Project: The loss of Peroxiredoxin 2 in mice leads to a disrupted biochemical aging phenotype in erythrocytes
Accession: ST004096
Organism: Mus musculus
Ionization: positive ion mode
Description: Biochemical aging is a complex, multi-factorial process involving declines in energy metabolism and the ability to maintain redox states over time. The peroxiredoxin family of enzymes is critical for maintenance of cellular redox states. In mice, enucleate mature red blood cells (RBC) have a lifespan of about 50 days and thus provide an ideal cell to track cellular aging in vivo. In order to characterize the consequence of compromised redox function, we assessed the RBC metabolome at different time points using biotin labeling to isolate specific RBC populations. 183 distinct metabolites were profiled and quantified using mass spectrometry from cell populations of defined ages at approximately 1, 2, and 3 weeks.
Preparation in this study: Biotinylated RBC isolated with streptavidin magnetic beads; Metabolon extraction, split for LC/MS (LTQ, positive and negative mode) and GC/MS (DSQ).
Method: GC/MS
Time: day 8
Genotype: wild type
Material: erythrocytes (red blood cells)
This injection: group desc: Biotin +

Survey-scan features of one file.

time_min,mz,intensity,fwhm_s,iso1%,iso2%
11.62,132.1,1.1e5,1,-,-
11.62,85.1,9.2e4,1,-,-
11.62,273.2,8.6e4,1,-,-
11.62,131.3,7.9e4,1,-,-
11.62,83.2,7.5e4,1,-,-
11.62,67.2,6.8e4,1,-,-
11.62,315.4,6.7e4,1,-,-
11.62,95.1,5.9e4,2,-,-
11.63,217.2,1.8e5,1,24,-
11.63,89.3,1.0e5,2,-,-
11.63,69.4,8.4e4,2,-,-
11.63,131.0,6.2e4,3,-,-
11.63,148.1,8.7e4,2,-,-
11.63,357.2,6.8e4,1,-,-
11.63,96.5,5.9e4,4,-,-
11.64,74.1,9.9e4,3,-,-
11.64,191.2,6.7e4,3,-,-
11.65,190.9,6.9e4,3,-,-
11.66,209.1,9.0e4,9,-,-
11.66,146.4,6.9e4,2,-,-
11.68,95.1,6.8e4,1,-,-
11.71,205.2,6.2e4,1,-,-
11.71,146.8,2.3e5,2,-,-
11.72,133.1,1.2e5,1,-,-
11.72,206.2,8.5e4,2,-,-
11.73,74.0,8.5e4,5,-,-
11.75,298.8,9.7e4,3,-,-
11.75,146.3,6.0e4,2,-,-
11.76,191.0,9.3e4,2,-,-
11.77,206.5,1.8e5,4,-,-
11.78,117.0,7.3e4,2,-,-
11.79,149.1,7.3e4,1,-,-
11.82,75.9,6.3e4,2,-,-
11.82,326.3,6.0e4,2,-,-
11.83,313.3,6.2e4,1,-,-
11.85,148.9,7.1e4,2,-,-
11.85,190.6,6.9e4,2,-,-
11.88,96.0,6.1e4,2,-,-
11.88,232.3,6.7e4,1,-,-
11.90,77.0,1.1e5,2,-,-
